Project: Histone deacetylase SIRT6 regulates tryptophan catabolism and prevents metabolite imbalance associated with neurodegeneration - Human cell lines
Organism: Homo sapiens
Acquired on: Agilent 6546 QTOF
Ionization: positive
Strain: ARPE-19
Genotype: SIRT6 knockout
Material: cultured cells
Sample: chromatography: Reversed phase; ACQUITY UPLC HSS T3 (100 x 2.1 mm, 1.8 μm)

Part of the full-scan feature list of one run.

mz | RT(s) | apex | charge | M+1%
256.175 | 314 | 1.0e5 | 1 | 12
277.104 | 314 | 7.1e4 | 1 | 14
234.079 | 314 | 4.2e4 | 1 | 12
301.474 | 316 | 1.0e5 | - | -
348.249 | 318 | 3.0e4 | 1 | 23
228.189 | 318 | 2.0e4 | - | -
453.343 | 319 | 9.8e4 | 1 | 31
203.139 | 319 | 5.3e4 | 1 | 11
491.299 | 319 | 2.5e4 | - | -
163.013 | 320 | 6.1e4 | - | -
141.031 | 320 | 2.3e4 | - | -
135.102 | 321 | 7.8e4 | - | -
125.986 | 321 | 3.2e4 | - | -
115.075 | 321 | 3.0e4 | - | -
229.154 | 324 | 7.4e4 | 1 | 13
285.278 | 324 | 2.3e4 | - | -
182.985 | 325 | 4.3e4 | - | -
320.124 | 325 | 3.0e4 | 1 | 20
351.100 | 326 | 2.6e4 | 1 | 24
175.108 | 326 | 2.1e4 | - | -
247.129 | 328 | 4.2e4 | 1 | 15
402.708 | 329 | 2.7e4 | 2 | 44
300.192 | 329 | 1.9e4 | - | -
280.960 | 331 | 4.2e4 | - | -
239.237 | 331 | 2.9e4 | - | -
104.070 | 331 | 2.3e4 | - | -
297.083 | 333 | 3.8e4 | 1 | 17
82.026 | 335 | 2.1e4 | - | -
365.586 | 336 | 3.7e4 | 2 | 33
57.070 | 336 | 3.1e4 | - | -
318.165 | 336 | 2.1e4 | - | -
730.165 | 338 | 2.5e4 | 1 | 34
146.117 | 339 | 1.2e5 | 1 | 9
61.039 | 340 | 6.6e4 | - | -
169.047 | 340 | 4.6e4 | 1 | 11
129.054 | 340 | 3.5e4 | 1 | 16
127.039 | 341 | 3.8e4 | - | -
167.013 | 341 | 3.1e4 | - | -
293.991 | 343 | 2.0e4 | - | -
102.091 | 344 | 2.7e4 | - | -
130.008 | 344 | 1.9e4 | - | -
275.110 | 345 | 8.5e4 | 1 | 12
309.664 | 348 | 1.5e5 | 2 | 34
183.099 | 348 | 1.0e5 | 1 | 11
202.086 | 348 | 7.1e4 | 1 | 17
143.106 | 348 | 3.4e4 | 1 | 12
301.976 | 348 | 3.3e4 | - | -
304.150 | 349 | 6.8e4 | - | -
264.094 | 349 | 2.5e4 | 2 | 30
330.202 | 349 | 2.1e4 | - | -
618.319 | 349 | 1.9e4 | 1 | 42
130.159 | 350 | 1.0e5 | 1 | 11
203.139 | 350 | 8.2e4 | 1 | 11
253.118 | 353 | 8.3e4 | 1 | 16
136.062 | 353 | 5.8e4 | - | -
415.175 | 353 | 4.1e4 | 1 | 23
243.170 | 353 | 3.2e4 | 1 | 23
320.078 | 353 | 2.6e4 | - | -
247.128 | 353 | 2.0e4 | - | -
285.105 | 355 | 4.4e4 | 1 | 14
229.118 | 355 | 2.0e4 | - | -
313.121 | 356 | 2.7e4 | 1 | 20
231.120 | 356 | 2.3e4 | - | -
73.532 | 359 | 7.2e4 | - | -
211.057 | 359 | 2.3e4 | - | -
804.408 | 360 | 7.1e4 | 1 | 40
321.987 | 360 | 5.2e4 | - | -
200.035 | 360 | 3.5e4 | - | -
178.053 | 360 | 3.4e4 | 1 | 11
150.058 | 360 | 2.1e4 | - | -
494.667 | 361 | 7.7e4 | 2 | 57
90.507 | 361 | 4.2e4 | - | -
141.958 | 361 | 3.4e4 | - | -
505.658 | 361 | 3.3e4 | 2 | 61
483.208 | 361 | 2.9e4 | 1 | 31
988.326 | 361 | 2.8e4 | 1 | 45
226.053 | 363 | 2.1e4 | - | -
401.250 | 364 | 4.9e4 | 1 | 21
472.157 | 364 | 2.7e4 | 1 | 33
359.142 | 365 | 1.3e5 | 1 | 16
274.157 | 365 | 8.3e4 | 2 | 30
217.154 | 365 | 6.6e4 | - | -
345.144 | 366 | 5.6e4 | 1 | 19
180.136 | 366 | 1.8e4 | - | -
377.883 | 368 | 4.0e4 | 3 | 61
559.188 | 369 | 8.8e4 | 2 | 55
244.154 | 369 | 8.6e4 | 1 | 14
89.507 | 370 | 1.3e5 | - | -
294.144 | 370 | 5.0e4 | 1 | 18
570.179 | 370 | 4.5e4 | 2 | 59
102.091 | 370 | 3.5e4 | - | -
263.142 | 371 | 8.3e4 | 1 | 15
357.087 | 371 | 6.6e4 | 1 | 19
301.170 | 371 | 4.7e4 | 2 | 35
158.962 | 371 | 2.2e4 | - | -
373.217 | 371 | 2.1e4 | 2 | 44
201.110 | 373 | 3.7e4 | - | -
373.468 | 373 | 2.0e4 | - | -
601.333 | 374 | 1.1e5 | 1 | 42
158.003 | 374 | 9.3e4 | - | -
550.487 | 374 | 4.9e4 | - | -
550.688 | 374 | 3.7e4 | - | -
550.286 | 374 | 3.2e4 | - | -
223.414 | 374 | 2.1e4 | - | -
550.888 | 374 | 2.1e4 | - | -
687.857 | 374 | 2.0e4 | - | -
143.039 | 375 | 2.2e4 | - | -
272.676 | 377 | 6.7e4 | 2 | 28
334.139 | 377 | 2.7e4 | - | -
144.175 | 378 | 1.4e5 | 1 | 11
205.563 | 378 | 3.5e4 | - | -
181.083 | 378 | 2.5e4 | - | -
156.042 | 379 | 1.9e4 | - | -
199.057 | 380 | 8.5e4 | - | -
159.065 | 380 | 7.9e4 | - | -
140.068 | 382 | 1.3e5 | - | -
113.060 | 382 | 4.1e4 | - | -
287.585 | 382 | 3.2e4 | 2 | 34
153.052 | 382 | 2.3e4 | - | -
225.109 | 382 | 2.3e4 | - | -
447.988 | 383 | 8.5e4 | 2 | 46
448.239 | 383 | 7.2e4 | - | -
405.569 | 383 | 5.2e4 | 2 | 32
596.982 | 383 | 4.2e4 | 3 | 112
566.888 | 384 | 1.3e5 | - | -
708.358 | 384 | 1.2e5 | 2 | 50
567.088 | 384 | 9.8e4 | - | -
566.687 | 384 | 9.3e4 | - | -
708.107 | 384 | 8.8e4 | 2 | 104
567.289 | 384 | 6.2e4 | - | -
638.806 | 384 | 6.0e4 | - | -
585.287 | 384 | 5.0e4 | 1 | 28
267.145 | 384 | 4.4e4 | - | -
639.056 | 384 | 3.8e4 | - | -
244.154 | 384 | 3.8e4 | - | -
567.490 | 384 | 2.4e4 | - | -
237.123 | 385 | 1.6e5 | - | -
590.510 | 385 | 6.2e4 | - | -
267.133 | 385 | 5.5e4 | - | -
943.807 | 385 | 4.9e4 | 3 | 116
590.711 | 385 | 4.5e4 | - | -
590.309 | 385 | 4.2e4 | - | -
737.885 | 385 | 3.6e4 | 2 | 53
986.311 | 385 | 3.6e4 | 1 | 48
590.911 | 385 | 3.0e4 | - | -
215.089 | 385 | 2.4e4 | - | -
737.635 | 385 | 2.3e4 | 2 | 124
203.139 | 385 | 2.2e4 | - | -
264.094 | 385 | 2.2e4 | - | -
276.134 | 385 | 2.2e4 | - | -
443.195 | 387 | 7.8e4 | 1 | 21
441.212 | 387 | 4.7e4 | - | -
983.177 | 387 | 3.0e4 | 3 | 137
513.303 | 387 | 2.0e4 | - | -
435.259 | 388 | 1.3e5 | - | -
132.081 | 388 | 1.2e5 | 1 | 12
146.060 | 388 | 9.7e4 | 1 | 11
130.065 | 388 | 9.6e4 | - | -
810.133 | 388 | 8.2e4 | 1 | 31
144.081 | 388 | 4.6e4 | - | -
765.003 | 388 | 4.6e4 | 1 | 38
364.186 | 388 | 4.3e4 | 1 | 27
221.092 | 388 | 4.0e4 | - | -
204.089 | 388 | 3.9e4 | 2 | 23
157.076 | 388 | 3.7e4 | - | -
667.195 | 388 | 3.7e4 | 1 | 40
969.092 | 388 | 3.6e4 | 1 | 54
160.076 | 388 | 3.2e4 | - | -
118.065 | 388 | 3.1e4 | - | -
407.171 | 388 | 3.0e4 | - | -
346.155 | 388 | 2.8e4 | - | -
180.136 | 388 | 2.8e4 | - | -
632.249 | 388 | 2.6e4 | 2 | 78
237.087 | 388 | 2.4e4 | - | -
143.073 | 388 | 2.3e4 | - | -
841.324 | 388 | 2.3e4 | 1 | 53
205.372 | 388 | 2.2e4 | - | -
170.060 | 388 | 2.1e4 | - | -
916.181 | 388 | 2.1e4 | - | -
359.265 | 388 | 2.0e4 | - | -
203.081 | 388 | 1.9e4 | - | -
514.202 | 388 | 1.9e4 | - | -
217.154 | 389 | 1.4e5 | 1 | 12
160.096 | 389 | 1.0e5 | 1 | 8
182.079 | 389 | 6.6e4 | - | -
364.223 | 389 | 4.4e4 | - | -
205.392 | 389 | 2.1e4 | - | -
698.386 | 390 | 4.3e4 | 1 | 41
555.588 | 390 | 3.0e4 | 3 | 78
160.133 | 390 | 2.5e4 | - | -
345.151 | 390 | 2.0e4 | - | -
472.239 | 390 | 2.0e4 | - | -
273.181 | 390 | 1.8e4 | - | -
197.128 | 392 | 1.0e5 | - | -
340.163 | 392 | 7.7e4 | - | -
453.150 | 392 | 3.8e4 | 1 | 25
283.126 | 392 | 3.3e4 | - | -
832.114 | 392 | 3.0e4 | 1 | 36
369.212 | 392 | 2.4e4 | - | -
679.221 | 392 | 2.3e4 | 1 | 30
